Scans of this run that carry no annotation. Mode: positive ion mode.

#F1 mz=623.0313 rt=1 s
331.9565	0.15
393.9677	0.27
413.9762	0.18
415.9714	0.11
455.9831	0.22
457.9920	0.09
475.9998	0.09
477.9895	0.34
540.0052	0.76
540.0820	0.09
541.0072	0.08
558.0146	0.23
623.0296	1.00

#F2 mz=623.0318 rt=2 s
413.9738	0.15
414.9710	0.09
455.9801	0.16
475.9922	0.18
477.9902	0.27
540.0048	0.79
541.0123	0.10
558.0754	0.12
623.0311	1.00

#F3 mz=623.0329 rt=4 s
331.9503	0.14
393.9668	0.16
475.9977	0.13
477.9906	0.39
540.0040	0.76
541.0125	0.19
558.0148	0.21
623.0316	1.00

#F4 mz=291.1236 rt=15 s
123.0574	0.44
187.0835	0.12
201.0998	0.17
229.0912	0.28
230.0978	0.30
233.0852	0.34
245.0849	0.55
247.0637	0.14
247.0989	0.21
257.0846	0.41
261.0784	1.00
262.0845	0.18
275.0928	0.73
291.1233	0.21

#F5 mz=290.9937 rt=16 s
123.0019	0.43
201.0074	0.24
228.9891	0.41
229.9960	0.23
231.9740	0.17
232.9818	0.35
244.9746	0.58
246.9542	0.18
246.9904	0.14
256.9698	0.52
260.9622	1.00
261.9671	0.22
274.9708	0.59
290.9937	0.16

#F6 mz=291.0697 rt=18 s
123.0353	0.46
187.0466	0.24
201.0607	0.26
215.0383	0.18
229.0486	0.44
230.0556	0.23
232.0329	0.29
233.0421	0.33
245.0383	0.73
257.0364	0.46
261.0297	1.00
262.0339	0.31
275.0420	0.84
291.0698	0.37

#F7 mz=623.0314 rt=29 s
331.9598	0.20
393.9734	0.18
415.9693	0.26
455.9825	0.18
477.9891	0.37
540.0023	1.00
541.0078	0.17
558.0113	0.43
623.0320	0.96

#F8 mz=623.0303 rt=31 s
455.9877	0.18
475.9976	0.16
539.9971	0.97
541.0107	0.17
558.0105	0.27
623.0363	1.00

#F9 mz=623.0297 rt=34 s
226.1167	0.17
244.1254	0.37
331.9508	0.20
475.9883	0.26
476.9966	0.20
477.9908	0.18
540.0042	0.94
541.0094	0.22
558.0185	0.18
623.0285	1.00

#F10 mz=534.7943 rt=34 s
126.0558	0.10
127.0854	0.44
155.0812	1.00
195.1149	0.17
244.1335	0.13
252.1340	0.16
349.1859	0.32
361.2050	0.12
380.2277	0.22
409.2303	0.16
457.7596	0.50
458.2540	0.20
477.2794	0.16
534.7958	0.41

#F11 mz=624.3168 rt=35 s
127.0880	0.07
155.0795	0.11
244.1292	0.28
331.1606	0.06
562.9592	0.05
622.0281	1.00
622.2789	0.05

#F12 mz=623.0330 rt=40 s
332.1009	0.12
393.9697	0.17
415.9790	0.11
455.9859	0.14
475.9931	0.11
477.9833	0.17
540.0098	0.95
540.9990	0.15
558.0109	0.11
623.0327	1.00

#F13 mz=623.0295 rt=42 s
332.9580	0.09
415.9721	0.19
455.9857	0.11
457.9842	0.13
475.9914	0.13
477.9926	0.37
478.9818	0.10
540.0076	0.71
541.0084	0.10
558.0199	0.32
623.0317	1.00

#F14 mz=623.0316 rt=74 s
225.9918	0.10
351.9579	0.09
393.9692	0.09
415.9749	0.11
455.9848	0.30
457.9825	0.09
475.9882	0.12
477.9874	0.35
478.9833	0.09
540.0057	0.80
541.0093	0.11
558.0135	0.13
559.0248	0.15
623.0314	1.00

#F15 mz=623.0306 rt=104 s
291.9319	0.09
331.9478	0.12
351.9601	0.10
393.9766	0.24
395.9687	0.09
414.9680	0.09
415.9784	0.18
455.9881	0.16
475.9894	0.24
477.9936	0.33
540.0073	0.85
541.0155	0.11
558.0203	0.23
623.0323	1.00

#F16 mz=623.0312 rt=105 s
289.9405	0.10
310.9966	0.09
351.9617	0.09
391.9660	0.10
413.9799	0.12
455.9787	0.13
475.9927	0.19
477.9905	0.49
540.0023	1.00
540.0727	0.10
541.0036	0.17
558.0297	0.34
559.0075	0.13
623.0305	0.90

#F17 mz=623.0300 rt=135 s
190.9715	0.07
243.9382	0.08
268.9857	0.09
391.9720	0.12
393.9680	0.08
455.9854	0.08
457.9357	0.07
457.9948	0.14
476.0055	0.08
477.9883	0.24
516.6769	0.07
540.0054	0.67
558.0121	0.30
623.0303	1.00

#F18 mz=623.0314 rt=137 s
289.9436	0.11
329.9586	0.10
331.9535	0.17
351.9645	0.11
393.9704	0.21
413.9696	0.08
415.9762	0.16
476.0020	0.18
477.9916	0.41
495.9984	0.08
540.0062	0.95
541.0239	0.10
558.0148	0.46
623.0284	1.00

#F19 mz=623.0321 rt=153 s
244.1257	0.10
248.9743	0.11
289.9406	0.13
331.9449	0.11
351.9559	0.35
393.9720	0.20
413.9849	0.15
455.9864	0.33
475.9890	0.18
477.9865	0.37
540.0055	1.00
541.0170	0.10
558.0209	0.22
623.0324	0.81

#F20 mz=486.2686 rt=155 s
127.0872	1.00
129.1009	0.26
155.0806	0.77
167.1179	0.23
195.1097	0.26
252.1371	0.37
283.1788	0.26
349.1879	0.29
360.7001	0.27
361.7100	0.15
380.2259	0.92
409.2324	0.28
409.7317	0.26
477.2758	0.17

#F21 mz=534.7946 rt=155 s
127.0846	0.29
155.0809	1.00
244.1275	0.15
252.1334	0.26
253.1296	0.14
283.1755	0.11
349.1835	0.21
360.6994	0.20
380.2314	0.19
409.2281	0.19
457.7610	0.50
458.2523	0.23
526.2859	0.15
534.7942	0.28

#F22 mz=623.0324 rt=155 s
127.0856	0.13
157.0968	0.14
226.1149	0.27
244.1260	0.15
329.9632	0.15
331.9502	0.15
413.9753	0.27
455.9889	0.24
457.9858	0.13
475.9917	0.53
477.9862	0.47
494.0036	0.12
540.0082	0.86
623.0338	1.00

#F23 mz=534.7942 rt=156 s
126.0520	0.20
127.0855	0.83
155.0811	1.00
156.0817	0.20
195.1124	0.40
224.1416	0.18
244.1284	0.18
252.1322	0.44
349.1886	0.32
360.7005	0.19
380.2259	0.27
457.7542	0.78
458.2651	0.19
477.2807	0.18

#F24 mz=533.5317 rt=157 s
126.0524	0.11
127.0861	0.46
155.0809	1.00
195.1101	0.09
226.1148	0.09
252.1351	0.35
253.1331	0.08
360.7096	0.30
409.2241	0.15
409.7444	0.07
457.7493	0.26
458.2614	0.18
495.0249	0.10
527.3041	0.08

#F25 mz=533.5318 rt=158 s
126.0577	0.12
127.0856	0.56
129.1001	0.21
155.0815	1.00
156.0953	0.17
244.1290	0.25
252.1327	0.33
355.1599	0.13
380.2279	0.21
409.2391	0.19
417.8151	0.14
457.7533	0.26
515.2654	0.11
518.2716	0.11

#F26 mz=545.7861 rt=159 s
126.0608	0.10
127.0865	0.49
130.0508	0.12
155.0820	1.00
156.0836	0.13
167.1174	0.14
195.1107	0.30
244.1276	0.41
252.1340	0.18
341.1815	0.61
414.9746	0.10
488.5933	0.08
492.2719	0.10
520.6125	0.11

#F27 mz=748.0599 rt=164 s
127.0880	0.27
155.0794	0.55
252.1360	0.37
341.1790	0.75
341.2237	0.14
350.1932	0.16
495.8508	0.13
598.0344	0.13
696.3673	0.82
696.7010	0.25
696.7278	0.28
697.0420	0.20
732.0430	0.16
748.0537	1.00

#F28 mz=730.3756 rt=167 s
155.0814	0.33
227.1045	0.13
230.1616	0.09
244.1271	1.00
245.1257	0.14
252.1293	0.10
331.1593	0.10
349.1858	0.08
508.5819	0.09
523.9378	0.10
562.6749	0.09
623.9964	0.09
687.3657	0.11
720.7603	0.09

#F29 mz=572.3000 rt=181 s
229.1544	0.09
291.1438	1.00
292.1485	0.30
368.1979	0.08
430.6956	0.07
452.4063	0.06
455.2046	0.07
463.1850	0.07
464.7306	0.09
486.2841	0.06
534.9513	0.07
539.2238	0.06
558.1898	0.07
564.7229	0.06

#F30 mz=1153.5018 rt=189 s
233.1310	0.11
279.1291	0.06
419.1855	0.08
644.3470	0.07
650.7604	0.07
738.3306	0.07
860.3733	0.08
864.3659	0.08
890.1902	0.06
938.3477	0.07
983.8893	0.08
988.4483	0.13
1058.8445	0.06
1153.5034	1.00

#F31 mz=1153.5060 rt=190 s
294.1506	0.11
366.1515	0.09
662.8655	0.07
755.8624	0.08
770.4438	0.07
859.2209	0.07
933.6436	0.08
939.1160	0.09
955.3531	0.08
963.2685	0.07
1006.5264	0.12
1055.4027	0.08
1124.5592	0.08
1153.4990	1.00

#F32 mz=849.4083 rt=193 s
227.1349	0.09
290.1627	0.11
312.1725	0.09
348.1698	0.14
367.1449	0.09
502.2516	0.17
503.2554	0.09
612.8033	0.09
726.3769	0.09
737.8678	0.09
778.4493	0.08
780.8435	0.09
808.0134	0.18
849.4003	1.00

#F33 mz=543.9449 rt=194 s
146.0564	0.10
183.1477	0.12
188.0694	1.00
189.0734	0.15
201.1276	0.09
205.0961	0.27
211.1438	0.09
255.1072	0.14
310.8375	0.10
367.1964	0.09
405.8707	0.35
406.2002	0.20
415.2255	0.10
530.2729	0.09

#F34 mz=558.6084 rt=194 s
167.0907	0.33
188.0709	1.00
205.0953	0.50
226.1118	0.32
313.1824	0.27
331.1985	0.71
357.1728	0.31
406.1953	0.64
488.2643	0.28
543.7736	0.28
544.7712	0.39
553.9672	0.28
556.5958	0.40
556.9394	0.32

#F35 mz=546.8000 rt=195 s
146.0598	0.25
159.0902	0.29
183.1509	0.23
188.0704	1.00
189.0756	0.14
201.1224	0.16
205.0967	0.51
367.6934	0.14
396.8729	0.33
405.8693	0.47
406.2106	0.21
422.2495	0.14
544.2730	0.38
544.7787	0.19

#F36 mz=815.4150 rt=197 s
204.0839	0.08
216.1097	0.08
407.9474	0.10
599.1312	0.08
646.0413	0.08
664.3375	0.08
667.5606	0.09
757.9014	0.09
771.2093	0.08
773.3753	0.09
776.7023	0.09
787.0529	0.09
789.1310	0.07
815.4100	1.00

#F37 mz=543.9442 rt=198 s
159.0918	0.14
183.1483	0.09
188.0692	1.00
189.0729	0.10
205.0959	0.25
255.1071	0.08
363.1827	0.08
367.1933	0.09
368.8586	0.08
405.8672	0.35
406.2031	0.20
438.2206	0.09
479.7460	0.12
530.2711	0.11

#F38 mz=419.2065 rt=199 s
110.0701	0.25
112.0882	0.20
130.0634	0.15
146.0554	0.21
159.0874	0.24
188.0696	1.00
189.0705	0.23
205.0945	0.19
255.1079	0.19
272.1327	0.19
283.1578	0.17
353.1945	0.34
358.1970	0.15
367.1985	0.36

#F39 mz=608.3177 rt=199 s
130.0478	0.13
147.0782	0.24
159.0878	0.19
173.1244	0.21
197.1286	0.19
216.1037	0.15
228.1332	0.16
234.1059	1.00
235.1074	0.15
315.1739	0.15
488.9109	0.15
556.9280	0.14
606.3633	0.15
608.3112	0.40

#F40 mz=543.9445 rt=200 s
159.0908	0.12
183.1483	0.08
188.0694	1.00
189.0755	0.09
205.0964	0.31
255.1098	0.08
272.1318	0.09
363.1836	0.09
367.1950	0.08
405.8684	0.27
406.2028	0.17
415.2287	0.07
530.2766	0.10
535.7641	0.06

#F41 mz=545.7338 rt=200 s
159.0915	0.23
183.1475	0.16
188.0707	1.00
189.0732	0.10
201.1233	0.17
205.0962	0.51
272.1326	0.09
368.8500	0.09
396.8658	0.11
400.1911	0.13
405.8672	0.59
406.2028	0.23
415.2284	0.11
465.7535	0.10

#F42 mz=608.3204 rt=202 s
130.0486	0.11
147.0763	0.40
148.0804	0.11
159.0921	0.38
173.1287	0.30
217.0821	0.23
234.1093	1.00
235.1100	0.24
315.1781	0.21
387.2080	0.17
430.2297	0.20
508.2624	0.19
596.3435	0.21
608.3201	0.37

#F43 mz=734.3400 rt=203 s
215.1475	0.13
240.1267	0.08
405.7333	0.08
462.9152	0.09
538.9185	0.10
565.2025	0.08
571.5933	0.08
651.5976	0.08
659.7014	0.11
680.8961	0.09
693.7091	0.08
731.7905	0.09
732.3287	0.10
734.3356	1.00

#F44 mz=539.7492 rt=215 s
110.0682	0.14
129.1019	0.43
159.0878	0.24
183.1481	0.26
187.1432	0.18
188.0692	1.00
205.0948	0.23
211.1395	0.17
215.1337	0.26
228.1671	0.25
235.1171	0.16
263.1401	0.25
345.1702	0.23
492.2154	0.15

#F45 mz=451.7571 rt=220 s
86.0946	0.21
102.0524	0.09
173.1292	1.00
174.1287	0.10
201.1234	0.11
229.1528	0.11
237.1369	0.10
254.1635	0.28
255.1631	0.12
302.1785	0.12
351.6985	0.24
373.2279	0.16
401.2304	0.09
449.2314	0.09

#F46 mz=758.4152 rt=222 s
185.1645	0.08
187.1062	1.00
188.1068	0.11
213.1609	0.06
288.1550	0.28
401.2367	0.09
558.3005	0.07
615.3420	0.05
665.3610	0.16
665.8676	0.20
666.3724	0.06
749.9189	0.07
756.7078	0.05
758.4148	0.29

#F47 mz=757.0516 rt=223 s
187.1076	1.00
188.1107	0.07
288.1546	0.22
401.2354	0.08
558.3008	0.05
614.8388	0.07
615.3411	0.05
615.8282	0.04
665.3591	0.21
665.8622	0.17
666.3664	0.05
757.0432	0.04

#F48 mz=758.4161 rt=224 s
187.1066	1.00
188.1096	0.10
288.1561	0.26
401.2419	0.06
500.3087	0.06
558.3012	0.07
614.8408	0.10
615.3433	0.04
665.3632	0.17
665.8661	0.17
666.3677	0.08
749.4158	0.04
749.9119	0.04
758.4128	0.19

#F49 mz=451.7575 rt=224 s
173.1282	1.00
174.1302	0.13
201.1221	0.12
237.1354	0.06
254.1603	0.25
279.1620	0.05
293.1568	0.05
302.1737	0.05
342.6974	0.04
351.6986	0.11
373.2322	0.08
401.2287	0.12
402.2337	0.05
449.2433	0.07

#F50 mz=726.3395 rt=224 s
129.1015	0.18
136.0744	0.20
185.1635	0.82
187.1002	0.17
213.1621	0.20
240.1359	0.16
294.1772	0.17
711.8835	0.16
717.3643	0.19
723.0365	0.26
723.3692	0.44
723.8688	0.17
724.3672	0.17
726.3444	1.00

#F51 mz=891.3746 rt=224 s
274.0880	0.18
415.2645	0.18
442.2307	0.22
743.4557	0.22
757.3110	0.17
807.8458	0.17
808.8254	0.31
856.8090	0.17
872.9145	0.31
883.3843	0.29
883.8852	0.28
884.3923	0.22
889.7991	0.21
891.3746	1.00

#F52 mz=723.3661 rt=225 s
185.1648	1.00
186.1678	0.16
213.1582	0.79
240.1345	0.09
402.1970	0.09
629.8375	0.14
646.3049	0.09
646.9890	0.09
652.6450	0.15
690.0128	0.11
717.0356	0.21
717.3646	0.17
717.7020	0.18
723.3657	0.62

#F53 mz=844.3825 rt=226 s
183.1488	0.22
205.0940	0.25
211.1470	0.13
339.2051	0.13
386.1695	0.16
413.1234	0.13
415.2316	1.00
416.2333	0.29
417.2342	0.11
430.1593	0.26
543.2842	0.32
640.2830	0.21
808.3771	0.15
844.3857	0.52

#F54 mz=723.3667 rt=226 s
185.1644	1.00
203.1022	0.11
213.1576	0.63
214.1620	0.14
258.1071	0.13
272.1691	0.24
300.1896	0.21
430.1846	0.12
629.3235	0.13
652.3184	0.11
711.3618	0.13
717.3651	0.12
717.6873	0.17
723.3729	0.30

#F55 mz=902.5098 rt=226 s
181.1094	0.04
319.0843	0.04
333.1425	0.04
475.2124	0.04
510.3027	0.03
619.6216	0.04
665.8513	0.04
666.3632	0.04
684.9548	0.03
776.6666	0.03
778.6389	0.03
803.4180	0.04
870.1355	0.04
902.5114	1.00

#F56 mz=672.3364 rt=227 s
102.0565	0.11
120.0783	0.18
129.0687	0.11
183.1485	0.45
184.1534	0.12
187.1078	0.21
211.1441	0.46
229.1516	0.09
258.1074	0.45
318.1812	0.12
341.1854	0.09
355.1684	0.12
415.2343	1.00
416.2346	0.22

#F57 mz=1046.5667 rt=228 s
204.0861	0.15
274.0997	0.13
292.0953	0.11
395.2634	0.11
535.2894	0.11
729.3845	0.45
731.3958	0.19
847.1973	0.11
860.8904	0.13
931.4863	0.12
997.0519	0.12
1043.5535	0.17
1045.0605	0.14
1046.5623	1.00

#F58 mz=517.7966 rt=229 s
102.0557	0.26
120.0793	0.56
129.1017	0.22
173.1276	1.00
177.1027	0.27
201.0858	0.59
201.1219	0.57
219.0952	0.30
300.1945	0.16
370.2401	0.25
394.7530	0.25
473.2838	0.22
473.7745	0.21
499.3230	0.22

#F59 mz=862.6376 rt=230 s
685.9901	0.04
832.8173	0.05
843.3875	0.04
853.3636	0.04
856.6234	0.05
857.0479	0.04
860.1364	0.05
860.2363	0.05
860.8766	0.55
861.1323	1.00
862.6270	0.14

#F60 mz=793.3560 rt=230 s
118.0918	0.12
216.0982	0.19
229.1540	1.00
230.1640	0.16
292.1018	0.10
315.1607	0.12
329.2276	0.11
588.3531	0.18
628.3250	0.10
629.7557	0.11
698.2646	0.15
723.9777	0.10
776.4083	0.10
789.3903	0.12

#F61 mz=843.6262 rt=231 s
195.0794	0.01
229.1537	0.01
234.1216	0.01
600.7750	0.01
651.8714	0.01
739.2463	0.01
751.6044	0.01
756.3303	0.01
810.8758	0.01
837.3832	0.01
839.6163	0.02
839.8650	0.01
840.7757	0.01
843.6242	1.00

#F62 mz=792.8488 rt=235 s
229.1542	1.00
230.1576	0.15
231.1554	0.05
245.0773	0.05
328.2191	0.07
455.1659	0.06
531.2458	0.05
559.2291	0.18
585.2935	0.07
665.7722	0.07
699.2450	0.17
700.2591	0.05
790.3329	0.06
790.4024	0.06

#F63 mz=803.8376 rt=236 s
129.1054	0.08
229.1525	1.00
229.2801	0.07
230.1575	0.15
279.1342	0.11
455.7614	0.09
487.3058	0.10
559.2428	0.09
689.7501	0.07
697.6270	0.11
792.8607	0.08
798.3268	0.07
800.6624	0.09
803.8406	0.13

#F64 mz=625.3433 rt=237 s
207.1172	0.04
242.1668	0.04
258.1495	0.05
386.7353	0.07
412.2339	0.04
581.0548	0.04
622.0285	1.00
623.0304	0.35

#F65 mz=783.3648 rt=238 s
183.1467	0.43
211.1463	0.24
310.2076	0.13
318.1810	0.13
369.1408	1.00
370.1431	0.18
415.2333	0.68
416.2347	0.11
466.1942	0.33
467.1972	0.15
468.1999	0.15
551.2900	0.18
579.2736	0.12
666.3401	0.12

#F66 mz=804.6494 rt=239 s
136.0697	0.48
229.1524	0.63
437.2425	0.83
438.2611	0.38
550.3318	1.00
553.2664	0.74
567.7896	0.53
672.3543	0.44
691.8058	0.38
749.0374	0.39
772.4454	0.40
800.1334	0.38
801.4183	0.81
802.4296	0.41

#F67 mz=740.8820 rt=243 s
187.1042	0.08
188.1131	0.06
225.0980	0.21
233.1624	0.07
268.1709	0.06
292.0968	0.07
470.3084	0.08
471.3009	0.07
527.3245	0.09
614.2862	0.08
633.3578	0.06
696.8380	0.08
738.3861	0.09
740.8818	1.00

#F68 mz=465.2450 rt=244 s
110.0715	1.00
136.0736	0.17
155.0836	0.19
207.1232	0.16
235.1178	0.14
240.1703	0.16
257.1321	0.25
261.1211	0.14
285.1371	0.24
381.1898	0.61
381.6874	0.40
396.1657	0.17
414.1786	0.29
462.7207	0.21

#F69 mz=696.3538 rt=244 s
187.1404	0.41
229.1165	0.70
257.1417	0.46
268.1651	0.42
470.2900	1.00
471.3179	0.64
479.5603	0.44
527.2552	0.59
569.2298	0.43
596.3055	0.91
628.6891	0.48
639.8344	0.79
650.6467	0.46
653.3382	0.72

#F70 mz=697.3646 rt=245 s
110.0735	0.07
268.1620	0.09
285.1367	0.22
381.1870	0.11
462.7081	0.07
463.2118	0.06
470.2926	0.12
527.2542	0.06
596.2868	0.07
596.7977	0.08
652.8326	0.07
653.3580	0.09
679.3051	0.06
697.3619	1.00

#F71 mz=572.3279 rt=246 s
173.1287	0.24
196.1446	0.33
197.1284	0.42
214.1548	0.71
224.1423	0.21
242.1498	0.28
273.1306	0.26
302.1669	0.20
329.1808	0.21
563.3237	1.00
563.8234	0.71
564.3359	0.25
564.8231	0.26
572.3257	0.49

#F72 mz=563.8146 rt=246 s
118.0848	0.44
201.1234	0.53
276.1389	0.29
294.1462	0.29
298.1545	0.34
302.1663	1.00
312.1584	0.39
351.7016	0.77
379.2403	0.43
407.2163	0.33
408.2457	0.53
425.2457	0.30
426.2424	0.37
483.2288	0.30

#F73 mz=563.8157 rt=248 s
225.1258	0.36
254.1572	0.37
284.1663	0.35
294.1406	0.51
302.1672	0.59
312.1571	1.00
351.6944	0.45
379.2283	0.35
397.2406	0.59
398.2451	0.36
425.2379	0.45
456.7612	0.39
463.7485	0.40
545.2354	0.46

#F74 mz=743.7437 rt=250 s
217.1182	1.00
345.2124	0.41
450.2544	0.71
450.7501	0.33
555.2875	0.23
558.3053	0.30
558.7965	0.27
614.8363	0.54
615.3345	0.34
665.3615	0.49
665.8621	0.55
683.3865	0.21
737.3892	0.22
737.7478	0.20

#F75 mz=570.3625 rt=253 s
183.1472	0.15
201.1217	0.10
215.1377	1.00
216.1436	0.12
229.1549	0.15
233.1653	0.31
328.2178	0.11
356.2226	0.11
397.2620	0.09
407.2244	0.10
425.2711	0.13
464.7986	0.09
563.5187	0.09
570.3586	0.09

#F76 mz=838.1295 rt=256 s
215.1382	1.00
216.1400	0.21
500.2692	0.31
508.7825	0.25
558.2971	0.29
558.8015	0.22
591.8273	0.61
592.3286	0.43
592.8333	0.27
614.8397	0.34
665.3586	0.66
665.8669	0.40
666.3745	0.34
814.4412	0.25

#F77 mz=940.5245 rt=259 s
159.1175	0.10
216.0601	0.10
229.1622	0.11
274.0995	0.11
275.0901	0.11
429.2898	0.13
763.5883	0.10
789.9578	0.09
796.2905	0.08
835.0805	0.10
848.1775	0.10
854.2540	0.08
934.9185	0.10
940.5192	1.00

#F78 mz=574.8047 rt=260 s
86.0959	0.05
129.1044	0.04
195.1804	0.04
201.1225	0.05
354.1676	0.04
354.6650	0.04
389.1911	0.03
408.7471	0.04
449.2344	0.04
472.2349	0.05
525.2748	0.10
526.2373	0.04
559.7882	0.05
574.8069	1.00

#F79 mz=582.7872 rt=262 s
203.1304	0.05
378.7159	0.05
427.2012	0.05
477.4910	0.06
501.7988	0.06
509.7582	0.06
520.2703	0.06
550.6187	0.06
567.7896	0.10
568.7777	0.08
573.7767	0.06
574.2812	0.08
574.7671	0.05
582.7917	1.00

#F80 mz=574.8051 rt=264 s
197.1265	0.02
312.1514	0.04
324.1494	0.02
351.6979	0.03
379.2321	0.03
397.2426	0.03
525.2734	0.15
525.7789	0.06
526.2735	0.03
526.7736	0.03
550.7938	0.02
560.3011	0.03
566.7980	0.02
574.8055	1.00

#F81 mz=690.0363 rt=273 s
86.0969	0.08
87.1008	0.08
199.1813	0.12
202.0896	0.07
215.1380	1.00
216.1404	0.09
342.2105	0.07
343.1730	0.08
486.2571	0.07
552.2934	0.08
577.2877	0.08
585.3195	0.15
634.8283	0.14
635.3212	0.10

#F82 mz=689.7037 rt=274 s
121.0815	0.12
199.1819	0.14
215.1384	1.00
216.1460	0.19
227.1738	0.29
456.2624	0.13
487.2179	0.11
528.7664	0.11
538.9841	0.12
541.3311	0.12
569.3215	0.16
585.3414	0.13
586.3234	0.12
685.9885	0.12

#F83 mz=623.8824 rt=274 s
187.1436	0.10
215.1384	0.05
622.0267	1.00

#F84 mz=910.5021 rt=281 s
135.0031	0.15
169.1314	0.81
229.1540	0.88
230.1560	0.23
373.1531	0.35
425.2763	0.76
458.2371	0.34
486.2331	1.00
487.2316	0.30
583.2921	0.42
654.3665	0.31
682.3595	0.66
683.3708	0.21
788.8287	0.14

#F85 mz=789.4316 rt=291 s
184.0689	0.20
229.1531	1.00
230.1585	0.23
373.1472	0.21
458.2432	0.24
486.2305	0.13
487.2283	0.12
603.5351	0.13
605.5453	0.47
650.3510	0.16
654.3706	0.09
668.3517	0.13
682.3758	0.18
683.3607	0.13

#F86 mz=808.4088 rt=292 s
120.0811	0.07
155.0832	0.07
229.1537	0.34
230.1535	0.09
235.1042	0.07
277.1312	0.08
610.1331	0.09
690.6017	0.06
694.3173	0.22
709.6095	0.07
715.4143	0.07
802.9363	0.07
805.7760	0.08
808.4040	1.00

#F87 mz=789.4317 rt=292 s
169.1323	0.08
229.1539	1.00
230.1565	0.15
373.1487	0.19
454.2295	0.06
458.2373	0.15
459.2453	0.06
486.2307	0.27
555.2781	0.08
605.5473	0.13
650.3441	0.15
651.3527	0.07
668.3635	0.11
682.3547	0.16

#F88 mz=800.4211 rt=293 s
229.1533	1.00
230.1593	0.09
231.1622	0.05
373.1462	0.07
458.2381	0.10
486.2346	0.27
537.2705	0.06
557.8030	0.10
629.8069	0.09
650.3506	0.07
654.3540	0.06
668.3617	0.09
682.3549	0.13
683.3596	0.07

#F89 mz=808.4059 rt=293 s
141.1033	0.07
229.1522	0.36
373.1441	0.10
486.2348	0.08
683.2925	0.07
694.3571	0.06
696.8535	0.10
716.9348	0.07
723.4563	0.08
751.8551	0.12
783.8926	0.06
792.7227	0.07
799.9017	0.07
808.3999	1.00

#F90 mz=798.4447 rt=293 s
229.1542	1.00
230.1570	0.20
342.2443	0.06
373.1492	0.07
458.2384	0.20
486.2326	0.14
537.2612	0.06
654.3602	0.06
668.3608	0.06
670.3854	0.06
682.3492	0.20
683.3737	0.06
686.3469	0.07
704.3408	0.08

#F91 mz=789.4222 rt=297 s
325.1745	0.09
339.2974	0.08
340.2870	0.08
352.2766	0.14
362.9499	0.09
424.1461	0.08
599.3333	0.09
603.5295	0.40
604.5341	0.24
605.5455	1.00
606.5520	0.29
629.9707	0.08
640.9915	0.09
761.9091	0.08

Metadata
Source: Homo sapiens
MS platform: maXis
Preparation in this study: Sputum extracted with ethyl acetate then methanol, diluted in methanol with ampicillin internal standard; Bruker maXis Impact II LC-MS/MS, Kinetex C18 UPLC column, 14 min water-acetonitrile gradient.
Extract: ethyl acetate and methanol
Material: sputum
Clinical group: cystic fibrosis
Method: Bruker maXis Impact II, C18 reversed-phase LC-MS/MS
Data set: Longitudinal CF Sputum Samples
